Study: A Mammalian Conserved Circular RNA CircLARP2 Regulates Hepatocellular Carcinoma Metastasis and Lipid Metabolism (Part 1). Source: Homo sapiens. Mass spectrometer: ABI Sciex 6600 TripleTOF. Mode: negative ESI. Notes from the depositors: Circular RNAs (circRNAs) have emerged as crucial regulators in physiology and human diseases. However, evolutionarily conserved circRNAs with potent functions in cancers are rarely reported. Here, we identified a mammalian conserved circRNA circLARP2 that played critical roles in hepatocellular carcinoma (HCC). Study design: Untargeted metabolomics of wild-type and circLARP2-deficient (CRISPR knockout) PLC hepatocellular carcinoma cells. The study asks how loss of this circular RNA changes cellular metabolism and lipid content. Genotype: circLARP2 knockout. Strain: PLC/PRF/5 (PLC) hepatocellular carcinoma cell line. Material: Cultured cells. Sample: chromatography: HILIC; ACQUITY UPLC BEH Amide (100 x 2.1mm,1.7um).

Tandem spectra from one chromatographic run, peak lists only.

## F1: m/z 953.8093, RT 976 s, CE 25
moz = 78.958; relInt = 22
moz = 168.043; relInt = 50
moz = 283.230; relInt = 5
moz = 283.265; relInt = 95
moz = 669.537; relInt = 100
moz = 687.551; relInt = 4
moz = 697.577; relInt = 3
moz = 953.809; relInt = 77

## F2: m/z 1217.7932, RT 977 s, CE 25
moz = 112.985; relInt = 100
moz = 274.942; relInt = 12
moz = 319.863; relInt = 11
moz = 548.008; relInt = 12
moz = 686.832; relInt = 16
moz = 809.317; relInt = 12

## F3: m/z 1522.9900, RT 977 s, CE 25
moz = 129.832; relInt = 66
moz = 173.171; relInt = 55
moz = 182.167; relInt = 56
moz = 279.234; relInt = 90
moz = 281.250; relInt = 100
moz = 354.417; relInt = 59
moz = 387.977; relInt = 63
moz = 498.020; relInt = 62
moz = 1522.982; relInt = 93

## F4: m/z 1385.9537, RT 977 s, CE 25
moz = 78.958; relInt = 38
moz = 96.969; relInt = 5
moz = 152.995; relInt = 58
moz = 253.218; relInt = 100
moz = 267.234; relInt = 42
moz = 279.234; relInt = 15
moz = 281.249; relInt = 34
moz = 389.211; relInt = 36
moz = 403.227; relInt = 13
moz = 407.222; relInt = 13
moz = 415.228; relInt = 5
moz = 417.241; relInt = 9
moz = 421.238; relInt = 4
moz = 643.434; relInt = 6
moz = 657.450; relInt = 16
moz = 671.468; relInt = 16
moz = 685.487; relInt = 7
moz = 1385.957; relInt = 15

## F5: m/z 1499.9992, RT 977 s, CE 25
moz = 78.958; relInt = 33
moz = 152.995; relInt = 50
moz = 279.234; relInt = 60
moz = 281.250; relInt = 100
moz = 327.236; relInt = 12
moz = 415.230; relInt = 17
moz = 417.243; relInt = 21
moz = 433.236; relInt = 8
moz = 437.187; relInt = 6
moz = 697.485; relInt = 6
moz = 745.482; relInt = 7
moz = 845.723; relInt = 7
moz = 1499.982; relInt = 8

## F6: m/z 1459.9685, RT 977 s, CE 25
moz = 78.958; relInt = 15
moz = 152.938; relInt = 11
moz = 152.996; relInt = 44
moz = 253.219; relInt = 27
moz = 267.233; relInt = 54
moz = 279.234; relInt = 100
moz = 281.250; relInt = 63
moz = 374.675; relInt = 12
moz = 415.228; relInt = 15
moz = 457.344; relInt = 12
moz = 589.735; relInt = 14
moz = 668.633; relInt = 12
moz = 841.443; relInt = 19
moz = 1055.341; relInt = 12
moz = 1390.020; relInt = 15
moz = 1459.971; relInt = 39

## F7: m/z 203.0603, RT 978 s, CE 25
moz = 99.925; relInt = 5
moz = 114.938; relInt = 13
moz = 115.920; relInt = 5
moz = 116.928; relInt = 3
moz = 118.966; relInt = 8
moz = 157.000; relInt = 3
moz = 158.997; relInt = 5
moz = 160.892; relInt = 10
moz = 161.013; relInt = 100
moz = 201.044; relInt = 3
moz = 203.060; relInt = 27

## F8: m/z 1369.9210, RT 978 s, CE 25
moz = 95.067; relInt = 29
moz = 152.996; relInt = 60
moz = 227.201; relInt = 48
moz = 253.218; relInt = 100
moz = 255.236; relInt = 38
moz = 571.388; relInt = 31
moz = 608.348; relInt = 30
moz = 767.037; relInt = 32
moz = 1369.922; relInt = 76

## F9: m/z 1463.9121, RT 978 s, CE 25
moz = 112.120; relInt = 22
moz = 152.995; relInt = 72
moz = 240.177; relInt = 24
moz = 253.218; relInt = 100
moz = 279.235; relInt = 25
moz = 281.249; relInt = 81
moz = 359.326; relInt = 29
moz = 444.006; relInt = 24
moz = 829.432; relInt = 25
moz = 842.065; relInt = 24
moz = 1395.931; relInt = 59

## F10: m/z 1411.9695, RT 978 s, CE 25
moz = 78.958; relInt = 59
moz = 152.995; relInt = 99
moz = 253.218; relInt = 97
moz = 267.234; relInt = 75
moz = 279.234; relInt = 100
moz = 281.250; relInt = 67
moz = 389.211; relInt = 32
moz = 403.227; relInt = 24
moz = 407.221; relInt = 12
moz = 415.227; relInt = 35
moz = 417.243; relInt = 14
moz = 433.240; relInt = 12
moz = 657.454; relInt = 12
moz = 669.454; relInt = 11
moz = 671.469; relInt = 13
moz = 683.469; relInt = 15
moz = 697.486; relInt = 13
moz = 1411.967; relInt = 23

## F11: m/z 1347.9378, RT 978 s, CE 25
moz = 78.958; relInt = 49
moz = 152.995; relInt = 83
moz = 199.172; relInt = 10
moz = 227.202; relInt = 66
moz = 253.218; relInt = 87
moz = 255.234; relInt = 100
moz = 281.250; relInt = 70
moz = 363.196; relInt = 28
moz = 381.206; relInt = 16
moz = 389.211; relInt = 29
moz = 391.226; relInt = 35
moz = 407.225; relInt = 11
moz = 409.238; relInt = 10
moz = 417.243; relInt = 16
moz = 617.421; relInt = 21
moz = 645.449; relInt = 18
moz = 673.478; relInt = 21
moz = 1347.931; relInt = 23

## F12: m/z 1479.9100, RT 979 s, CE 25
moz = 215.162; relInt = 46
moz = 253.218; relInt = 100
moz = 281.249; relInt = 73
moz = 510.084; relInt = 26
moz = 1083.113; relInt = 29
moz = 1421.979; relInt = 38
moz = 1427.086; relInt = 31

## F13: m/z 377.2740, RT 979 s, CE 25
moz = 108.158; relInt = 87
moz = 179.217; relInt = 100
moz = 191.539; relInt = 93
moz = 220.629; relInt = 91

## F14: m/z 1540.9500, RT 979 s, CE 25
moz = 86.961; relInt = 78
moz = 102.144; relInt = 63
moz = 110.962; relInt = 79
moz = 120.672; relInt = 60
moz = 127.774; relInt = 61
moz = 240.693; relInt = 67
moz = 521.883; relInt = 64
moz = 553.004; relInt = 67
moz = 857.817; relInt = 70
moz = 1426.419; relInt = 100

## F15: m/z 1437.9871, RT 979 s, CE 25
moz = 78.958; relInt = 49
moz = 96.969; relInt = 6
moz = 152.996; relInt = 85
moz = 253.218; relInt = 40
moz = 267.234; relInt = 57
moz = 279.234; relInt = 100
moz = 281.250; relInt = 60
moz = 305.249; relInt = 15
moz = 389.213; relInt = 16
moz = 403.227; relInt = 17
moz = 415.228; relInt = 36
moz = 417.243; relInt = 13
moz = 433.240; relInt = 14
moz = 683.469; relInt = 9
moz = 685.484; relInt = 8
moz = 695.470; relInt = 10
moz = 697.490; relInt = 15
moz = 1437.974; relInt = 21

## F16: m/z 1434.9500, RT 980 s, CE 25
moz = 89.877; relInt = 35
moz = 152.996; relInt = 57
moz = 253.219; relInt = 53
moz = 267.233; relInt = 87
moz = 279.233; relInt = 71
moz = 281.250; relInt = 100
moz = 829.286; relInt = 39
moz = 849.691; relInt = 35
moz = 1434.943; relInt = 74

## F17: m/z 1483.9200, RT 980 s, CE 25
moz = 116.041; relInt = 15
moz = 179.113; relInt = 20
moz = 253.220; relInt = 26
moz = 288.922; relInt = 25
moz = 326.938; relInt = 34
moz = 344.948; relInt = 57
moz = 418.984; relInt = 30
moz = 436.997; relInt = 99
moz = 733.820; relInt = 18
moz = 838.509; relInt = 18
moz = 891.416; relInt = 100
moz = 900.726; relInt = 19
moz = 959.958; relInt = 20
moz = 1023.051; relInt = 22
moz = 1403.298; relInt = 22
moz = 1483.911; relInt = 55

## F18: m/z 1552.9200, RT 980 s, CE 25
moz = 136.158; relInt = 84
moz = 173.322; relInt = 79
moz = 217.844; relInt = 88
moz = 220.464; relInt = 74
moz = 281.247; relInt = 78
moz = 326.936; relInt = 89
moz = 471.469; relInt = 89
moz = 861.837; relInt = 91
moz = 1071.794; relInt = 94
moz = 1503.620; relInt = 100

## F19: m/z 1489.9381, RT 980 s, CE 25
moz = 78.958; relInt = 11
moz = 79.908; relInt = 5
moz = 152.995; relInt = 27
moz = 253.218; relInt = 100
moz = 272.125; relInt = 5
moz = 281.249; relInt = 70
moz = 389.213; relInt = 19
moz = 417.240; relInt = 9
moz = 590.013; relInt = 6
moz = 829.447; relInt = 34
moz = 1264.905; relInt = 6
moz = 1421.948; relInt = 61

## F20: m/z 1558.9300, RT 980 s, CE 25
moz = 110.475; relInt = 30
moz = 253.218; relInt = 100
moz = 281.251; relInt = 62
moz = 301.953; relInt = 62
moz = 1301.249; relInt = 31
moz = 1422.965; relInt = 43
moz = 1477.179; relInt = 33

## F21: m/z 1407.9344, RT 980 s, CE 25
moz = 79.008; relInt = 58
moz = 184.916; relInt = 64
moz = 195.164; relInt = 67
moz = 215.993; relInt = 55
moz = 253.218; relInt = 100
moz = 445.230; relInt = 64
moz = 473.329; relInt = 63
moz = 1046.236; relInt = 66

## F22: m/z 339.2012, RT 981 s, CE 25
moz = 94.105; relInt = 4
moz = 215.011; relInt = 12
moz = 339.201; relInt = 100

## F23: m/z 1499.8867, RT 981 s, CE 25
moz = 78.959; relInt = 21
moz = 102.894; relInt = 21
moz = 152.996; relInt = 65
moz = 159.995; relInt = 17
moz = 279.235; relInt = 41
moz = 281.248; relInt = 100
moz = 301.901; relInt = 57
moz = 320.353; relInt = 19
moz = 415.230; relInt = 26
moz = 562.429; relInt = 19
moz = 629.577; relInt = 22
moz = 631.010; relInt = 20
moz = 631.522; relInt = 20
moz = 632.708; relInt = 19
moz = 639.723; relInt = 18
moz = 791.530; relInt = 20
moz = 1049.707; relInt = 22
moz = 1219.365; relInt = 22

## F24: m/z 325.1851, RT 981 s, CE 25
moz = 104.345; relInt = 3
moz = 215.212; relInt = 4
moz = 249.859; relInt = 4
moz = 266.533; relInt = 4
moz = 301.464; relInt = 4
moz = 325.185; relInt = 100

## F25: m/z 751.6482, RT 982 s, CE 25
moz = 163.049; relInt = 88
moz = 273.046; relInt = 84
moz = 383.737; relInt = 86
moz = 457.764; relInt = 90
moz = 646.461; relInt = 100

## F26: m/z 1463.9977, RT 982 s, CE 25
moz = 78.958; relInt = 46
moz = 103.076; relInt = 15
moz = 152.995; relInt = 100
moz = 253.219; relInt = 52
moz = 267.234; relInt = 32
moz = 279.234; relInt = 87
moz = 281.250; relInt = 77
moz = 305.249; relInt = 36
moz = 374.342; relInt = 18
moz = 415.226; relInt = 38
moz = 466.118; relInt = 17
moz = 522.050; relInt = 16
moz = 846.912; relInt = 16
moz = 1395.944; relInt = 28

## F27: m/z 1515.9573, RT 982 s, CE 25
moz = 88.148; relInt = 22
moz = 114.161; relInt = 23
moz = 152.996; relInt = 34
moz = 253.218; relInt = 63
moz = 274.384; relInt = 22
moz = 279.234; relInt = 71
moz = 281.250; relInt = 100
moz = 556.249; relInt = 20
moz = 578.608; relInt = 24
moz = 651.863; relInt = 24
moz = 829.447; relInt = 36
moz = 848.080; relInt = 27
moz = 1447.953; relInt = 71

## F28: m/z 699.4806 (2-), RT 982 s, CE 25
moz = 110.328; relInt = 7
moz = 128.347; relInt = 7
moz = 152.995; relInt = 23
moz = 203.145; relInt = 8
moz = 253.218; relInt = 79
moz = 281.249; relInt = 100
moz = 282.254; relInt = 14
moz = 301.955; relInt = 10
moz = 389.210; relInt = 14
moz = 417.242; relInt = 11
moz = 551.944; relInt = 7
moz = 1277.798; relInt = 8
moz = 1351.329; relInt = 9

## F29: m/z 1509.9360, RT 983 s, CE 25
moz = 102.122; relInt = 34
moz = 102.130; relInt = 31
moz = 109.491; relInt = 32
moz = 122.333; relInt = 39
moz = 129.910; relInt = 36
moz = 138.717; relInt = 32
moz = 151.513; relInt = 32
moz = 161.851; relInt = 39
moz = 170.636; relInt = 37
moz = 268.708; relInt = 35
moz = 288.924; relInt = 39
moz = 344.948; relInt = 50
moz = 436.997; relInt = 100
moz = 873.641; relInt = 34
moz = 917.432; relInt = 52

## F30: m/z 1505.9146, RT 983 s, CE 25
moz = 170.624; relInt = 35
moz = 190.550; relInt = 38
moz = 196.074; relInt = 38
moz = 222.473; relInt = 37
moz = 253.218; relInt = 100
moz = 281.249; relInt = 51
moz = 307.759; relInt = 40
moz = 346.074; relInt = 36
moz = 415.675; relInt = 40
moz = 673.826; relInt = 44
moz = 1016.868; relInt = 39
moz = 1121.523; relInt = 43
moz = 1487.686; relInt = 48
